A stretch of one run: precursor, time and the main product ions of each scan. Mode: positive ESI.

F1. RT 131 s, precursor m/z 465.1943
<productMz>123.0741 237.0565 258.7300 277.2273 279.1923 280.9328 307.1823 323.2909 335.1963 349.3063 351.1886 361.0598 363.2760 365.2662 367.1731 377.2883 403.3252 405.2778 407.2874 419.3089 421.2299 429.3647 430.3596 446.3561 447.3155 448.2680 456.2559 457.1977</productMz>
<int>6 8 6 6 7 6 7 6 10 7 12 6 6 10 11 10 8 28 22 15 8 11 7 15 100 25 11 18</int>

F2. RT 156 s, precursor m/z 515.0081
<productMz>104.9923 186.9958 268.9179 268.9990</productMz>
<int>33 100 3 48</int>

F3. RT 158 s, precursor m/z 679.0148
<productMz>104.9922 186.9958 268.9178 268.9988 350.9189 351.0018</productMz>
<int>12 50 5 100 9 1</int>

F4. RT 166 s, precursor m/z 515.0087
<productMz>104.9923 186.9958 268.9171 268.9989</productMz>
<int>32 100 3 47</int>

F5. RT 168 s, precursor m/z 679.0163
<productMz>104.9922 128.9537 186.9958 268.9168 268.9989 292.9601 350.9191 351.0005</productMz>
<int>11 3 49 11 100 1 15 2</int>

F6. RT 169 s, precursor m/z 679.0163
<productMz>433.1322 435.2142 513.4030 515.0151 549.3289 596.9846 619.4226 621.3167 661.4008</productMz>
<int>2 1 1 100 2 36 2 2 2</int>

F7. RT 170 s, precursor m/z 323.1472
<productMz>123.0142 135.0317 137.0453 165.0313 175.0837 177.0300 179.1758 186.9815 191.0954 193.0723 205.1258 207.0883 209.0485 221.1578 223.0848 235.0657 241.1041 245.1931 249.1618 251.1347 261.2021 263.0510 265.1649 277.1275 279.1795 287.1267 291.1595 305.1546</productMz>
<int>24 8 17 11 14 6 6 9 10 47 7 11 100 9 52 40 14 6 13 14 6 88 27 14 9 6 7 61</int>

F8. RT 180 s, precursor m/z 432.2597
<productMz>123.1365 127.1679 136.9840 263.2479 279.1840 283.2628 287.2456 291.0587 303.2660 313.2400 321.0079 333.2514 335.1115 345.2258 356.2325 359.1714 371.3455 373.1401 375.4105 387.3127 389.2062 391.0888 397.3233 398.2684 401.2666 414.2066 415.2807 416.2422</productMz>
<int>5 4 6 5 4 5 5 6 9 5 5 5 8 13 8 5 4 16 11 12 7 5 8 14 5 5 71 100</int>

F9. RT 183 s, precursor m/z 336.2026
<productMz>97.1010 99.1141 101.1201 111.1484 113.1490 115.1037 123.1212 131.0629 141.1303 159.0818 171.0998 173.0412 189.1526 206.2268 222.0508 248.1121 276.1844 277.1505 278.2660 290.2334 292.1958 294.2037 300.2202 301.2101 308.2551 318.1995 319.1522 336.2030</productMz>
<int>10 5 4 4 3 11 6 5 3 4 4 3 4 3 3 4 6 12 8 4 3 3 6 5 3 61 20 100</int>

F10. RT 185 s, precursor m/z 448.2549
<productMz>97.0497 99.1330 101.0743 109.1059 111.0621 113.0217 115.0447 123.0277 125.1353 141.1197 155.0953 157.0678 169.0806 187.0688 204.2262 227.0813 243.1860 318.1346 371.1821 385.3190 388.3192 397.3089 412.0887 413.1784 429.3867 430.2789 431.1977 439.8401</productMz>
<int>14 15 8 10 8 10 16 14 9 8 5 15 28 7 6 6 5 31 11 7 6 6 6 31 5 32 100 5</int>

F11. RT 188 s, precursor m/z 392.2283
<productMz>95.0969 97.0617 99.0745 101.1393 109.0675 113.1083 115.0931 123.1200 125.1383 127.0280 141.0464 149.0872 153.1374 157.0799 171.1772 187.0967 203.1087 204.0116 329.1686 332.2900 334.3171 337.0649 341.2365 348.1477 356.3168 357.1336 374.2521 375.1465</productMz>
<int>6 21 23 7 6 26 10 11 7 5 5 9 7 26 6 5 10 17 11 9 8 21 11 5 7 32 52 100</int>

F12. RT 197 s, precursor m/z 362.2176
<productMz>95.1082 99.0513 101.0480 109.1011 111.0675 113.0854 115.0841 123.0701 137.1227 139.1535 141.1367 157.1115 181.1941 215.0156 227.1394 232.1260 243.1576 255.1814 285.1686 287.0822 295.2232 299.2754 302.1110 317.2032 326.9746 344.3575 345.1605 362.2220</productMz>
<int>4 21 9 3 5 11 9 9 3 4 5 14 4 4 3 4 4 3 5 4 3 3 4 3 12 21 100 68</int>

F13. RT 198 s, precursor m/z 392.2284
<productMz>97.0456 99.0704 101.1116 111.0500 113.0956 115.0861 123.0517 125.1360 127.0639 139.0598 141.0592 149.0891 153.0553 157.0883 169.1531 171.1594 261.2712 262.1016 280.2418 328.9784 332.2122 341.1545 346.2247 356.2885 357.1669 374.3116 375.1721 384.2966</productMz>
<int>16 19 6 8 21 9 7 4 6 6 6 6 5 25 6 5 5 6 5 5 10 5 5 7 30 48 100 4</int>

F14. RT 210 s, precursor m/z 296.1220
<productMz>123.1491 124.1673 137.0161 165.1486 179.0495 181.1198 191.1871 195.2037 207.0718 221.1957 227.0909 233.2560 235.0746 236.1425 237.2258 238.1847 241.2208 249.1730 250.2445 251.1282 253.1214 259.1664 260.1885 261.2155 268.2093 277.2066 278.1855 279.2189</productMz>
<int>15 3 7 5 4 5 3 5 6 6 3 4 9 6 10 4 3 7 7 3 24 12 11 9 4 100 91 74</int>

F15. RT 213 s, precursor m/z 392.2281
<productMz>97.0731 99.0875 109.0703 111.0174 113.0635 115.0538 123.0403 125.0800 127.0838 141.1482 149.1193 157.0830 169.1355 171.1440 262.2190 278.0289 279.2272 280.2326 315.1776 329.1894 332.2216 333.1645 341.2335 356.2565 357.1710 373.3563 374.2828 375.1669</productMz>
<int>17 22 6 9 19 13 11 5 10 5 7 21 7 6 7 6 6 6 5 7 8 6 13 9 32 11 54 100</int>

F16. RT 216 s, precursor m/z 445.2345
<productMz>123.1362 195.2189 197.2281 211.1901 253.1194 255.2257 271.1929 313.1940 315.2140 325.3344 329.2351 345.1532 347.0893 357.2159 371.2874 385.2905 387.3250 389.1206 399.2597 401.3412 403.1237 409.3142 410.2983 426.2796 427.2684 428.2937 429.2259 436.7841</productMz>
<int>6 5 6 6 5 9 6 20 12 8 9 5 9 6 7 20 14 7 13 11 7 14 16 12 100 67 48 47</int>

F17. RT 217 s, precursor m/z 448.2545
<productMz>97.1080 99.0705 109.1411 111.0873 113.0486 115.0652 123.0913 125.0912 141.1007 157.1453 165.0443 169.0736 171.0988 187.1199 204.1500 229.2328 301.1659 318.2723 371.3554 381.2729 385.3161 395.3033 397.2469 403.2301 413.1571 429.3194 430.3579 431.2352</productMz>
<int>14 17 8 10 12 16 13 8 11 11 6 23 6 9 6 6 7 36 14 6 5 6 7 7 40 9 31 100</int>

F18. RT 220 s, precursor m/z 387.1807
<productMz>97.0577 105.0672 108.9947 119.0114 127.0434 137.1071 145.0955 181.2239 183.1318 195.0872 203.1674 215.1418 233.1127 245.1084 255.1239 263.0482 265.0905 280.3075 281.1046 327.1880 329.1366 331.2492 341.3963 351.2542 352.2518 368.3445 369.2216 370.2870</productMz>
<int>5 100 2 6 15 3 5 1 1 1 2 2 5 4 5 13 10 2 44 2 1 2 3 2 2 2 14 5</int>

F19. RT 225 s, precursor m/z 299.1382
<productMz>113.0750 123.0078 155.1642 157.1127 165.1462 167.1913 169.1442 193.0838 195.1697 199.1046 201.0916 207.2487 209.0565 211.1093 221.0671 225.1970 227.1187 235.1712 239.1183 240.8770 243.1541 253.1149 257.0679 263.1434 271.1807 281.0951 282.1991 299.1379</productMz>
<int>2 4 2 1 2 2 2 2 1 18 1 2 2 7 2 6 1 2 7 4 3 18 4 7 3 52 3 100</int>

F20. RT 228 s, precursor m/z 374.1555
<productMz>148.0508 176.0822 177.0859 374.1564</productMz>
<int>1 24 5 100</int>

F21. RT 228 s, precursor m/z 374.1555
<productMz>176.0825 177.0945 297.2092 299.2296 314.2676 329.2861 339.2626 355.3280 356.3824 357.1836</productMz>
<int>31 9 9 7 5 6 19 8 29 100</int>

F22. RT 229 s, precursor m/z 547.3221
<productMz>235.1054 265.2224 283.0648 303.2608 333.1600 359.3196 401.2638 415.4418 417.3311 418.2554 433.2651 442.8027 447.3047 449.2847 459.3415 470.3595 473.3814 483.7946 487.2461 489.2742 501.3820 503.3218 511.2355 512.2977 528.7529 529.4599 530.4503 538.8834</productMz>
<int>5 5 4 4 4 4 4 5 46 13 7 6 5 11 11 4 6 5 19 21 9 7 8 18 18 100 97 4</int>

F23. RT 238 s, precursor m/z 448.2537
<productMz>97.0724 99.0504 101.0688 109.1295 111.0864 113.0357 115.0567 123.0743 125.0645 127.0578 141.0360 157.0804 167.1249 169.1030 187.0686 204.1276 318.2067 371.2011 381.2775 388.2045 392.0992 395.1784 397.1174 403.2932 413.2448 429.4285 430.4220 431.2165</productMz>
<int>13 18 7 10 7 13 18 10 9 6 9 14 6 19 8 8 29 12 6 6 8 6 8 6 31 10 42 100</int>

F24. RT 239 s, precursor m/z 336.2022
<productMz>97.1364 101.0845 111.0854 113.0337 115.1312 123.1642 139.0925 140.9999 159.1688 164.1310 208.1425 220.1755 222.1802 235.2334 248.1550 260.2472 269.2065 272.1353 276.2578 277.1842 278.1891 279.1250 290.1766 294.0703 300.2725 301.1712 318.2259 319.1741</productMz>
<int>11 16 8 11 12 18 4 4 5 12 4 4 11 4 7 6 5 4 15 7 13 4 5 6 16 14 100 51</int>

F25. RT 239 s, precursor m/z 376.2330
<productMz>97.0536 99.0267 101.0848 109.1238 111.0887 113.0678 115.0563 123.0892 125.0280 127.0976 139.0683 141.1609 155.1785 157.0976 167.0418 169.1190 171.0686 215.1956 271.2468 299.2607 301.1520 313.0855 316.3235 330.2958 340.1629 341.1759 357.4063 359.1773</productMz>
<int>12 33 5 4 6 10 6 9 4 4 3 7 5 56 3 7 4 5 3 9 4 4 7 4 5 40 4 100</int>

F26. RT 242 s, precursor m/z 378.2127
<productMz>93.0942 97.0823 99.1138 101.1275 111.1434 113.0454 115.1183 123.1216 130.9415 137.1487 139.1509 141.1172 155.1512 157.0273 159.1264 169.1708 171.2039 231.1476 235.0950 248.2048 315.3344 318.1995 320.3196 332.3453 343.3489 359.1597 360.2599 361.1838</productMz>
<int>10 42 66 33 23 36 50 23 13 15 10 18 13 45 10 10 8 13 8 21 9 25 9 13 34 12 100 99</int>

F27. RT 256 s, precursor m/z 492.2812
<productMz>111.1193 113.0210 115.0610 123.1269 125.1004 137.1345 139.0845 157.0942 171.1591 319.3185 362.2386 399.7608 404.3699 415.2257 417.3385 425.2946 432.3011 434.4131 439.3083 441.2939 456.3014 457.2924 473.5116 474.5273 475.3223 483.7495 486.4356 492.2842</productMz>
<int>10 12 8 15 6 7 11 15 7 7 42 32 11 13 7 7 30 7 10 7 10 31 14 94 62 13 7 100</int>

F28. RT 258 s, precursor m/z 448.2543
<productMz>97.1005 99.0530 101.1212 109.0663 111.0376 113.0189 115.0898 123.0421 126.9842 137.1383 141.0297 153.0538 157.1257 169.0784 187.0511 204.0708 301.1244 318.1838 371.1385 381.2305 388.1001 391.2223 392.0933 397.2814 413.1143 429.4901 430.3962 431.2037</productMz>
<int>13 18 8 12 10 11 15 13 5 5 10 7 17 22 7 9 6 28 13 10 9 8 50 8 34 14 43 100</int>

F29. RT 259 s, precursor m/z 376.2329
<productMz>97.0927 99.0345 109.1217 111.0851 113.0751 115.0438 123.1385 125.1177 132.1299 133.1277 141.1559 153.1561 155.0704 157.0567 169.1429 171.1067 215.1457 246.2150 299.2368 301.1723 313.2159 316.1587 317.1236 340.1909 341.1929 357.4142 358.2760 359.1551</productMz>
<int>11 34 4 6 8 8 6 5 5 3 6 4 4 50 9 6 3 4 8 3 3 4 3 3 42 5 25 100</int>

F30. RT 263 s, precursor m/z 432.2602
<productMz>97.0465 99.0448 109.1265 111.0472 113.0208 115.1107 123.1380 127.1121 141.1288 153.0309 155.1439 157.1307 169.0935 171.0095 227.1869 302.2498 355.1707 357.2187 369.1747 372.1837 381.2769 387.2286 395.4642 396.3027 397.1960 413.3862 414.4491 415.1789</productMz>
<int>3 5 2 3 5 2 4 3 2 2 1 4 2 3 2 5 5 1 1 2 5 8 1 3 11 3 12 100</int>

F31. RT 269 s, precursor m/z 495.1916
<productMz>113.0002 123.0420 127.0158 165.0314 175.0158 179.0472 181.0265 189.0318 195.0422 209.0579 227.0475 239.0482 245.0942 257.0582 283.1102 295.1107 313.1207 339.1732 369.1833 383.0669 439.1293 495.1917</productMz>
<int>1 1 6 6 2 7 19 2 64 5 3 1 5 2 11 1 33 2 62 5 100 68</int>

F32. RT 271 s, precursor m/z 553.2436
<productMz>179.0410 237.1713 265.0620 293.1805 295.1967 307.1816 309.1353 323.2848 325.1531 339.2067 351.2150 353.1789 365.2805 367.2522 421.3147 423.2591 439.3285 463.3092 465.3379 479.3657 492.5827 493.3046 495.2348 507.4578 534.5092 535.3256 536.4130 544.2816</productMz>
<int>4 6 4 5 4 4 7 6 4 4 4 5 6 4 4 14 5 5 11 6 4 15 100 4 5 24 6 18</int>

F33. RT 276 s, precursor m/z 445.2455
<productMz>181.1973 183.1305 255.2097 269.2712 311.3383 313.2320 315.2073 325.2425 329.3187 345.1300 347.1843 357.3267 369.3697 371.1732 381.4315 385.0628 387.2052 391.2780 399.3291 400.6531 401.4498 409.2949 410.2322 426.3817 427.2875 428.3355 429.1693 436.8106</productMz>
<int>5 6 9 6 8 11 8 5 9 5 5 8 7 7 5 20 12 5 10 5 6 14 10 13 100 65 25 48</int>

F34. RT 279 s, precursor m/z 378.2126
<productMz>95.0445 97.1202 99.0276 101.0205 111.0511 113.0245 115.1007 123.0088 131.1691 141.0974 142.0954 155.0222 157.0162 171.1989 213.0832 231.1837 248.1220 304.1831 317.1689 318.2368 320.3379 327.2853 332.3250 342.3791 343.2408 360.2087 361.1934 378.2073</productMz>
<int>10 22 45 24 16 23 31 21 9 17 13 10 30 8 6 7 25 7 7 13 7 7 6 9 7 82 71 100</int>

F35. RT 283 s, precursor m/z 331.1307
<productMz>83.0447 101.0599 113.0167 123.1283 174.9932 177.0826 181.0023 191.1861 203.0247 227.0489 231.0471 242.9784 252.9677 254.3059 255.0589 269.2135 270.1686 271.2136 273.2262 275.0451 285.2205 287.2375 289.2058 295.1728 303.2435 312.3646 313.1589 314.1386</productMz>
<int>10 4 2 2 66 3 8 2 4 12 43 2 9 3 6 3 3 8 5 100 7 2 3 5 3 4 41 12</int>

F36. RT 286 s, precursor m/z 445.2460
<productMz>137.1710 211.1740 223.1486 239.2768 253.1977 255.1448 311.3121 313.2814 315.2258 329.1550 331.1714 333.1614 357.2774 371.2487 382.1657 385.2540 387.2551 389.1829 399.3853 401.3929 403.4013 409.4770 410.3344 426.4726 427.3091 428.2543 429.1664 436.8342</productMz>
<int>7 7 6 7 8 10 10 18 9 7 6 8 8 9 8 22 12 8 13 8 6 28 16 13 100 65 38 57</int>

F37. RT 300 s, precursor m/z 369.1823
<productMz>95.0854 109.1014 121.1013 123.0419 135.1172 137.0574 147.1173 149.1331 151.1483 161.1328 175.0155 175.1487 181.0843 183.0635 195.1001 209.0789 223.0944 237.1102 239.0889 243.2097 255.1212 257.0581 257.2263 281.1370 295.1537 313.1205 327.0786 369.1860</productMz>
<int>3 3 3 11 5 5 4 3 3 4 3 3 8 5 3 7 4 11 4 3 4 11 3 5 3 100 26 82</int>

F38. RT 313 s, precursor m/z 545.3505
<productMz>269.1836 284.9724 300.1564 355.2094 399.3442 415.1756 441.2575 444.7983 451.3149 457.3327 468.3628 471.1983 473.2875 478.2637 485.2001 486.5081 487.4073 489.1416 501.2758 509.1355 510.3591 513.3570 527.2537 528.2428 536.2692 536.9244 539.5152 545.3535</productMz>
<int>6 4 4 4 4 13 4 9 4 9 5 4 6 56 13 7 12 7 8 7 18 4 45 34 22 10 10 100</int>

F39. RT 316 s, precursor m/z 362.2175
<productMz>95.1242 97.0929 101.0728 113.0128 115.1207 123.0733 125.1420 139.0499 141.1603 157.0917 171.1864 215.2214 231.2353 232.2433 278.0641 285.2348 295.1735 299.2664 302.1484 304.1276 317.0214 326.2679 327.1850 343.2325 344.3408 345.1634 345.7708 362.2125</productMz>
<int>4 14 15 11 10 5 4 6 5 15 3 5 3 4 4 4 3 4 5 4 3 4 11 6 35 100 4 51</int>

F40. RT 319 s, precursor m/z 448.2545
<productMz>97.0528 99.0388 101.0421 109.1004 111.0966 113.0454 115.0338 123.1128 137.1440 141.1642 157.1402 169.0407 187.0968 204.0635 318.1945 355.6563 371.2494 381.2519 388.4469 397.2714 402.3930 403.2565 412.3134 413.1687 429.4143 430.3192 431.1968 439.6812</productMz>
<int>12 15 7 11 9 14 10 16 7 10 13 25 9 8 33 25 11 6 7 6 6 11 8 27 17 48 100 8</int>

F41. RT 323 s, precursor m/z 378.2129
<productMz>84.9892 95.1191 97.1158 99.0699 101.1192 109.1506 111.0639 113.0796 115.1483 121.1626 123.0482 141.0740 142.1503 155.1367 157.0449 159.1158 173.1276 248.0060 262.2369 290.3340 301.3182 320.1299 332.3347 342.2116 343.2021 359.4215 360.2584 361.1115</productMz>
<int>14 15 45 55 21 13 35 46 36 7 21 26 14 11 41 11 8 35 21 10 9 10 7 10 29 17 100 78</int>

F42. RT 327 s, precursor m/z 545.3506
<productMz>255.2792 269.1677 297.2049 299.2441 341.2430 355.2594 357.1737 415.2956 431.3745 444.6594 445.4317 447.2084 457.2317 469.4510 471.2615 478.3522 479.2682 485.2862 487.3040 489.2068 499.2153 501.2469 509.4076 510.3656 526.6369 527.4059 528.3194 536.4646</productMz>
<int>4 4 4 5 4 4 5 11 4 13 10 4 8 5 5 100 7 18 14 7 7 5 7 11 9 47 34 36</int>

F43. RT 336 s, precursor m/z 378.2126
<productMz>85.1115 97.0795 99.0311 101.0405 111.1490 113.0669 115.0994 123.1599 139.1304 142.1524 155.0616 157.0901 159.0984 171.1363 203.0849 231.0875 248.1650 262.1120 264.2755 280.0836 311.3011 318.1257 320.3230 343.2188 350.2936 360.3723 361.1667 363.3404</productMz>
<int>13 45 76 32 25 48 58 30 10 12 12 42 22 15 11 17 32 14 12 11 13 19 13 36 11 100 96 10</int>

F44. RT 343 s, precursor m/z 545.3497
<productMz>255.2123 271.2231 272.2508 273.2583 274.2792 339.2697 355.2086 357.1617 415.2031 443.4736 445.3069 446.2760 447.2000 454.2511 457.2801 459.0058 472.5325 485.2920 486.7732 487.4024 501.3513 509.2856 510.4381 526.4667 527.3733 528.2905 536.3705 537.0023</productMz>
<int>3 3 81 100 16 3 3 3 7 4 21 9 4 3 5 3 4 9 3 5 3 5 8 5 25 21 4 3</int>

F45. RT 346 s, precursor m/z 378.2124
<productMz>95.0723 97.0777 99.0719 111.0864 113.0979 115.0619 123.0818 135.1430 137.0477 138.9112 141.0872 142.0900 154.9928 156.9556 159.1374 171.1904 231.1630 248.1486 262.2169 289.3177 316.2007 318.1262 320.2171 342.3037 343.2525 359.4369 360.3019 361.2678</productMz>
<int>20 30 54 40 35 29 30 9 17 10 26 13 13 44 10 9 11 29 10 8 9 20 9 13 26 15 100 83</int>

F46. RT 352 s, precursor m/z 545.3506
<productMz>255.1118 281.0996 295.2770 297.0132 328.2370 355.1749 357.2002 369.1809 413.2992 415.2843 431.2680 441.3560 444.4836 457.1524 469.3472 471.0225 484.5711 485.3415 487.0765 491.0231 509.4847 510.4318 513.3807 526.4754 527.3471 528.3832 536.2681 536.9199</productMz>
<int>12 9 7 7 8 13 6 7 7 24 7 7 10 12 7 10 9 15 24 14 14 20 7 22 100 72 16 15</int>

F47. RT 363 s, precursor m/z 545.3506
<productMz>104.1069 184.0735 185.0768 186.0778 278.9906 323.9153 370.3960 438.9178</productMz>
<int>55 100 55 60 14 13 13 14</int>

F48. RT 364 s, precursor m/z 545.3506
<productMz>184.0534 185.0973 195.0778 255.1399 267.0870 295.2616 343.4003 371.0621 399.1778 401.3306 403.1331 415.3302 427.3517 428.3799 445.2126 447.0832 457.3213 485.3343 487.2997 499.2395 501.3644 509.3844 510.2633 526.2995 527.3266 528.2487 528.9674 536.5146</productMz>
<int>17 12 5 5 6 5 6 5 5 7 5 12 5 6 5 6 9 15 14 5 7 14 24 100 98 42 6 10</int>

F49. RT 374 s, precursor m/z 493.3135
<productMz>265.1949 363.2414 377.3586 379.3002 382.7741 390.9730 391.7637 393.2443 400.0182 405.2226 419.2533 433.2170 435.3208 447.2784 449.2151 457.3523 474.3630 475.3266 476.1553 484.3060</productMz>
<int>5 10 5 7 5 19 7 8 10 7 5 23 8 8 4 16 15 100 13 8</int>

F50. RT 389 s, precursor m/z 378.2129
<productMz>83.0629 97.1248 99.0602 101.0307 109.0932 113.0642 121.1251 123.1013 125.1315 139.0809 140.9342 142.1214 155.1129 156.9303 227.1439 231.0689 248.1955 290.3094 295.1677 301.0429 318.1736 320.1834 334.2579 343.1808 359.3641 360.2911 361.1986 378.2123</productMz>
<int>4 14 19 9 4 17 3 11 4 6 12 3 4 11 3 5 13 4 4 3 8 6 4 10 15 44 31 100</int>

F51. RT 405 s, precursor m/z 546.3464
<productMz>184.0945 185.0778 186.0893 526.4843 527.3927 528.3667 529.3656</productMz>
<int>29 8 3 3 100 68 33</int>

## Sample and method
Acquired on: LTQ Velos ETD
Method: LC-MS/MS lipidomics positive mode
Run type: pooled QC
Project: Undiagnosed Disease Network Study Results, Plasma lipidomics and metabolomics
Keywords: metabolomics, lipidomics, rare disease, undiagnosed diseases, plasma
